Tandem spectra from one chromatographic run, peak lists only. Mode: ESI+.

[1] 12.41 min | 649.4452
> 144.0788 [4]
> 158.9658 [4]
> 159.1184 [5]
> 226.9512 [4]
> 252.8747 [5]
> 264.9184 [4]
> 277.1230 [5]
> 280.0265 [4]
> 291.2034 [4]
> 301.2020 [4]
> 370.8561 [4]
> 417.8538 [5]
> 454.8184 [5]
> 620.1687 [5]
> 637.6279 [4]
> 639.7657 [4]
> 646.3370 [4]
> 649.4481 [100]

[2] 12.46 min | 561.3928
> 129.9899 [6]
> 165.1525 [5]
> 175.9353 [7]
> 202.1579 [5]
> 240.2591 [4]
> 245.1364 [5]
> 289.8976 [5]
> 311.2467 [4]
> 312.3186 [4]
> 324.2776 [5]
> 330.3848 [5]
> 447.2863 [5]
> 473.0202 [4]
> 512.2271 [4]
> 522.9040 [5]
> 550.8579 [5]
> 558.6491 [7]
> 561.3969 [100]

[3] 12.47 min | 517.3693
> 151.0220 [5]
> 171.9011 [5]
> 174.0187 [5]
> 291.2581 [7]
> 295.0783 [8]
> 298.9096 [6]
> 307.1102 [6]
> 313.1775 [5]
> 344.3305 [5]
> 415.2382 [5]
> 453.2073 [7]
> 457.1224 [7]
> 500.4887 [5]
> 514.3420 [5]
> 515.2361 [6]
> 517.3688 [100]

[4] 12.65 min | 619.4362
> 109.1056 [3]
> 123.1191 [3]
> 151.0686 [4]
> 158.9654 [5]
> 162.9400 [4]
> 168.9677 [4]
> 170.9579 [3]
> 200.9477 [3]
> 246.2130 [3]
> 388.1761 [3]
> 409.2095 [4]
> 410.1320 [3]
> 447.9731 [4]
> 516.4843 [3]
> 575.2982 [5]
> 587.0922 [3]
> 616.8859 [4]
> 619.4403 [100]

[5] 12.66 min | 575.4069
> 124.9990 [6]
> 135.0465 [6]
> 158.9612 [12]
> 176.1521 [6]
> 347.1361 [7]
> 366.1270 [6]
> 371.1676 [5]
> 371.8043 [5]
> 377.2932 [7]
> 380.2332 [5]
> 496.1084 [5]
> 538.6136 [6]
> 539.2882 [6]
> 555.2115 [5]
> 572.3483 [6]
> 572.5278 [6]
> 573.3762 [6]
> 575.4112 [100]

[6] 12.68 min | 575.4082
> 128.9559 [4]
> 183.1006 [3]
> 221.1810 [4]
> 235.1410 [4]
> 303.3792 [3]
> 322.0810 [3]
> 331.1670 [3]
> 336.7610 [4]
> 371.1712 [4]
> 371.2671 [3]
> 374.9039 [3]
> 463.2552 [3]
> 477.5594 [4]
> 557.6058 [4]
> 569.3747 [3]
> 572.8612 [3]
> 573.3482 [4]
> 575.4113 [100]

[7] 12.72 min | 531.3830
> 158.9680 [6]
> 171.0645 [4]
> 189.1502 [6]
> 190.9172 [4]
> 194.0929 [6]
> 226.9457 [5]
> 261.0779 [4]
> 364.9396 [5]
> 391.9024 [5]
> 395.2507 [6]
> 396.2366 [5]
> 423.0785 [7]
> 432.3274 [4]
> 485.3152 [6]
> 487.3738 [6]
> 528.3162 [6]
> 529.4055 [6]
> 531.3880 [100]

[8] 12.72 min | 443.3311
> 121.9030 [5]
> 149.0498 [6]
> 154.0505 [5]
> 201.0757 [7]
> 202.0307 [6]
> 220.2790 [7]
> 288.2058 [6]
> 314.1612 [7]
> 340.8494 [5]
> 348.2010 [6]
> 426.3928 [6]
> 435.7566 [5]
> 443.3352 [100]

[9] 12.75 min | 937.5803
> 129.9969 [10]
> 158.9638 [25]
> 226.9502 [15]
> 226.9750 [11]
> 360.8790 [11]
> 363.9178 [11]
> 430.9107 [13]
> 497.3097 [13]
> 498.9013 [10]
> 519.2979 [14]
> 533.3010 [13]
> 659.3657 [22]
> 660.3640 [11]
> 681.3462 [48]
> 697.5825 [11]
> 776.5343 [12]
> 919.5013 [10]
> 937.5930 [100]

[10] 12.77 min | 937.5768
> 177.0352 [12]
> 200.9541 [16]
> 226.9470 [26]
> 228.9497 [11]
> 242.9226 [13]
> 272.1920 [11]
> 329.2460 [17]
> 334.2487 [12]
> 362.9260 [16]
> 365.0988 [13]
> 367.9147 [12]
> 405.1372 [18]
> 419.1895 [12]
> 519.2949 [12]
> 681.3456 [35]
> 775.5333 [17]
> 776.5358 [15]
> 937.5870 [100]

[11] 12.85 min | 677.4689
> 132.9864 [6]
> 153.0538 [7]
> 183.1111 [8]
> 200.8637 [8]
> 200.9532 [28]
> 297.2805 [6]
> 347.2021 [7]
> 362.9190 [7]
> 394.2101 [6]
> 408.2148 [7]
> 429.6863 [6]
> 488.1731 [6]
> 624.2647 [6]
> 641.5793 [7]
> 643.4460 [7]
> 675.3925 [8]
> 675.4856 [8]
> 677.4780 [100]

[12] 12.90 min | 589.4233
> 250.8813 [5]
> 260.1679 [5]
> 349.2074 [7]
> 363.2373 [6]
> 371.1779 [5]
> 387.1640 [6]
> 417.7436 [5]
> 428.1814 [5]
> 478.3196 [5]
> 555.3834 [6]
> 556.3782 [6]
> 557.3411 [5]
> 573.3409 [5]
> 586.3962 [7]
> 586.4348 [5]
> 587.5460 [17]
> 587.6211 [6]
> 589.4266 [100]

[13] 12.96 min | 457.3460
> 107.8781 [7]
> 225.0752 [6]
> 269.1857 [5]
> 348.1076 [7]
> 400.7892 [8]
> 442.4539 [6]
> 455.3363 [8]
> 457.3476 [100]

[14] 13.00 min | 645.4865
> 104.9892 [10]
> 139.0046 [9]
> 158.0607 [8]
> 184.8985 [10]
> 226.9537 [28]
> 230.9206 [12]
> 263.1528 [9]
> 285.2801 [9]
> 333.2053 [9]
> 340.9226 [11]
> 421.7199 [10]
> 437.8694 [9]
> 481.3984 [10]
> 524.8126 [9]
> 576.4293 [9]
> 599.4289 [9]
> 641.9302 [11]
> 645.4891 [100]

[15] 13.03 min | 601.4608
> 128.9571 [9]
> 158.9641 [9]
> 159.1033 [10]
> 165.0143 [7]
> 193.1233 [8]
> 194.9948 [9]
> 210.9880 [9]
> 226.9505 [27]
> 231.1201 [10]
> 252.8589 [8]
> 259.0362 [8]
> 264.9185 [7]
> 265.9691 [12]
> 298.8991 [8]
> 371.1591 [8]
> 599.3653 [8]
> 599.4550 [8]
> 601.4634 [100]

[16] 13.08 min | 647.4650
> 128.9030 [15]
> 203.0758 [16]
> 219.8094 [10]
> 226.9485 [10]
> 239.9633 [10]
> 241.0680 [12]
> 248.2092 [12]
> 283.1829 [11]
> 301.2076 [32]
> 303.0981 [11]
> 345.2654 [12]
> 357.1588 [11]
> 483.2824 [12]
> 611.4025 [10]
> 611.9292 [11]
> 645.4039 [16]
> 645.4851 [13]
> 647.4701 [100]

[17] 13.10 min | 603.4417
> 129.9924 [7]
> 158.9589 [10]
> 197.9829 [5]
> 272.1001 [5]
> 376.2110 [6]
> 387.1450 [5]
> 401.1243 [5]
> 425.3039 [5]
> 425.8171 [5]
> 466.1839 [6]
> 473.4054 [5]
> 521.8530 [5]
> 533.3920 [5]
> 538.2942 [5]
> 553.4675 [6]
> 579.8893 [5]
> 601.4682 [14]
> 603.4440 [100]

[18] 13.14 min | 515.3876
> 106.9541 [3]
> 120.1032 [4]
> 166.0848 [3]
> 174.9414 [3]
> 201.8778 [3]
> 226.9455 [3]
> 235.8371 [4]
> 261.1162 [4]
> 283.2600 [4]
> 287.1186 [4]
> 288.0840 [3]
> 343.1459 [4]
> 427.2024 [4]
> 436.9785 [3]
> 469.3651 [5]
> 511.0295 [3]
> 513.4050 [6]
> 515.3910 [100]

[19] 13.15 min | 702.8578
> 158.9633 [44]
> 197.9717 [10]
> 226.9125 [10]
> 226.9507 [100]
> 227.9546 [15]
> 255.9384 [11]
> 294.9319 [17]
> 301.2125 [9]
> 302.9803 [11]
> 327.2210 [9]
> 336.9214 [10]
> 362.8207 [9]
> 362.9248 [17]
> 433.3456 [9]
> 434.8966 [9]
> 481.3198 [9]
> 496.3206 [13]
> 671.9266 [10]

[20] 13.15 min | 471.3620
> 128.9572 [4]
> 129.9841 [6]
> 158.9629 [4]
> 170.1571 [5]
> 172.1139 [6]
> 192.1290 [4]
> 198.9868 [4]
> 200.9795 [4]
> 243.0561 [4]
> 298.2286 [4]
> 310.0154 [4]
> 317.0674 [4]
> 389.1919 [6]
> 415.1691 [4]
> 428.3962 [4]
> 458.2293 [4]
> 469.3892 [19]
> 471.3633 [100]

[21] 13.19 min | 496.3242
> 116.0506 [16]
> 128.1428 [9]
> 144.0815 [23]
> 158.9645 [58]
> 161.1235 [9]
> 172.1138 [23]
> 226.9510 [83]
> 228.8930 [8]
> 263.1468 [8]
> 323.1868 [8]
> 351.1042 [9]
> 352.0961 [14]
> 365.2175 [9]
> 427.3266 [9]
> 455.1310 [18]
> 493.2490 [10]
> 494.5635 [10]
> 496.3307 [100]

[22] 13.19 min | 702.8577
> 107.9756 [7]
> 158.9652 [48]
> 170.0821 [9]
> 181.8828 [7]
> 188.1635 [7]
> 208.8200 [8]
> 226.9501 [100]
> 226.9963 [9]
> 227.9555 [15]
> 228.9520 [8]
> 294.9395 [12]
> 316.9262 [7]
> 348.9854 [8]
> 362.9264 [9]
> 395.1640 [8]
> 432.9736 [9]
> 616.9033 [7]
> 671.4377 [7]

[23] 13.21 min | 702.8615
> 136.1799 [13]
> 158.9644 [68]
> 200.9544 [9]
> 226.9517 [100]
> 227.0122 [9]
> 227.9504 [16]
> 228.9652 [8]
> 291.2957 [9]
> 294.9432 [10]
> 339.2875 [13]
> 362.9223 [10]
> 398.3910 [8]
> 635.4048 [8]
> 670.4683 [10]
> 671.9224 [9]
> 699.1550 [11]
> 699.9604 [8]
> 700.8137 [9]

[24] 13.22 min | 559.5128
> 144.9332 [12]
> 184.8987 [7]
> 184.9691 [8]
> 185.8933 [7]
> 191.0960 [8]
> 200.9516 [7]
> 201.9629 [8]
> 217.1179 [8]
> 220.1344 [7]
> 281.0972 [8]
> 298.9168 [7]
> 400.0931 [7]
> 519.9686 [7]
> 532.2121 [7]
> 557.3427 [7]
> 557.3931 [6]
> 557.4474 [9]
> 559.5154 [100]

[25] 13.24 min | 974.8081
> 158.9640 [13]
> 178.8916 [7]
> 200.9546 [8]
> 218.9137 [7]
> 221.0332 [8]
> 222.7795 [7]
> 226.9505 [100]
> 228.9533 [7]
> 266.9673 [8]
> 292.9749 [7]
> 294.9339 [13]
> 328.9038 [7]
> 336.9367 [7]
> 362.9262 [28]
> 364.9211 [7]
> 430.9159 [56]
> 567.8992 [8]
> 642.1057 [9]

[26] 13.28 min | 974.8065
> 196.1003 [7]
> 226.9510 [100]
> 227.9573 [11]
> 265.9579 [8]
> 294.9396 [9]
> 362.9288 [48]
> 379.9232 [11]
> 385.1668 [8]
> 430.9147 [25]
> 431.9203 [7]
> 432.9075 [8]
> 498.8983 [12]
> 562.5805 [7]
> 566.8734 [10]
> 578.8798 [7]
> 864.5867 [7]
> 879.7812 [8]
> 910.4171 [7]

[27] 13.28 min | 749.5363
> 107.9694 [8]
> 158.9629 [10]
> 199.1557 [8]
> 226.9524 [16]
> 250.9926 [11]
> 252.8691 [8]
> 311.9395 [8]
> 430.9202 [10]
> 447.8093 [7]
> 530.6205 [8]
> 576.8751 [8]
> 580.2766 [9]
> 602.8267 [7]
> 627.7125 [7]
> 635.1746 [7]
> 746.9742 [10]
> 747.5762 [8]
> 749.5378 [100]

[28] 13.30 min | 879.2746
> 116.0540 [22]
> 128.1440 [16]
> 158.9634 [23]
> 172.1165 [48]
> 173.1199 [15]
> 226.9486 [61]
> 242.9287 [10]
> 265.9632 [13]
> 283.2637 [15]
> 286.0362 [12]
> 288.0328 [13]
> 453.1654 [10]
> 469.9238 [12]
> 471.1057 [100]
> 472.1082 [30]
> 472.8477 [12]
> 473.1028 [44]
> 474.1009 [32]

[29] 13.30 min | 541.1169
> 132.9867 [6]
> 158.9656 [10]
> 172.1205 [7]
> 182.8718 [6]
> 197.9636 [6]
> 200.9515 [16]
> 203.0676 [6]
> 265.9729 [6]
> 267.0289 [7]
> 301.0588 [6]
> 342.0191 [7]
> 399.1939 [7]
> 410.7328 [7]
> 442.2289 [6]
> 463.9269 [6]
> 476.6857 [6]
> 496.2371 [6]
> 541.1210 [100]

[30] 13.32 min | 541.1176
> 129.9878 [4]
> 158.9648 [8]
> 184.8943 [6]
> 218.8546 [4]
> 226.9541 [5]
> 248.2659 [6]
> 256.2157 [5]
> 275.1128 [5]
> 282.0690 [4]
> 302.0702 [5]
> 326.7089 [4]
> 351.7906 [5]
> 394.8117 [4]
> 396.2644 [5]
> 404.0960 [6]
> 465.3382 [5]
> 539.2927 [5]
> 541.1190 [100]

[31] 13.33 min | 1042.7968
> 158.9636 [23]
> 171.0802 [10]
> 226.9525 [100]
> 228.9530 [11]
> 242.9291 [11]
> 294.9406 [21]
> 362.9259 [30]
> 363.9314 [17]
> 395.2073 [11]
> 430.9111 [41]
> 498.8989 [24]
> 521.3082 [9]
> 566.8845 [13]
> 596.8886 [9]
> 631.5373 [9]
> 634.8786 [12]
> 745.8858 [9]
> 862.7842 [10]

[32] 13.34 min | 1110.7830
> 158.9632 [12]
> 183.0010 [7]
> 226.9511 [100]
> 265.9631 [13]
> 294.9347 [9]
> 362.9274 [55]
> 371.0485 [7]
> 400.8976 [7]
> 430.9150 [31]
> 432.9112 [11]
> 499.3587 [7]
> 532.9193 [9]
> 566.8824 [8]
> 580.0386 [7]
> 618.0305 [8]
> 702.8672 [10]
> 729.8128 [8]
> 795.4639 [8]

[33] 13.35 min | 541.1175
> 149.0425 [6]
> 158.9580 [4]
> 168.0530 [5]
> 172.1152 [5]
> 184.8997 [6]
> 200.9471 [5]
> 225.0367 [5]
> 226.9491 [5]
> 237.9357 [5]
> 270.9885 [5]
> 282.2762 [5]
> 299.0605 [5]
> 301.0595 [10]
> 351.8166 [6]
> 421.3239 [5]
> 449.9255 [5]
> 510.7960 [5]
> 541.1202 [100]

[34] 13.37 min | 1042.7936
> 158.9628 [22]
> 226.9506 [100]
> 249.8615 [10]
> 294.9350 [21]
> 336.9070 [10]
> 356.8670 [11]
> 362.9291 [34]
> 370.1901 [10]
> 372.8795 [12]
> 404.9218 [10]
> 430.9124 [58]
> 456.8248 [10]
> 498.9090 [38]
> 566.8813 [17]
> 599.4002 [11]
> 631.8373 [9]
> 734.4603 [11]
> 921.0342 [11]

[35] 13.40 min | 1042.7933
> 158.9597 [22]
> 161.9557 [10]
> 200.9544 [9]
> 226.7479 [9]
> 226.9521 [100]
> 227.9494 [9]
> 228.9591 [15]
> 294.9388 [18]
> 322.8601 [9]
> 331.1851 [9]
> 357.3297 [9]
> 362.9250 [55]
> 430.9152 [50]
> 465.2266 [9]
> 498.9027 [21]
> 499.8926 [10]
> 702.8723 [9]
> 817.8317 [9]

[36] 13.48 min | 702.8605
> 104.9893 [8]
> 114.0735 [6]
> 142.0366 [7]
> 151.0050 [7]
> 153.0492 [7]
> 158.9636 [22]
> 160.9694 [7]
> 162.9400 [7]
> 170.9605 [7]
> 182.0169 [5]
> 186.2408 [6]
> 226.9521 [100]
> 230.9395 [6]
> 272.9252 [6]
> 294.9397 [12]
> 362.1126 [6]
> 362.9224 [18]
> 635.4600 [9]

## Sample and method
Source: Psychotria hoffmannseggiana
Mass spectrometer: impact
Preparation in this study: Plant extracts analysed at 10x, 20x or 100x dilution by LC-MS/MS on a Bruker impact QTOF.
Study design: Leaf extracts of several Rubiaceae species (Psychotria, Palicourea, Coussarea) were profiled by LC-MS for metabolite comparison across species. Samples were run at different dilutions with several biological replicates per species.
Sample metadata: dose: 100x dilution; material: plant extract
Data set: Psychotria Plant Extracts
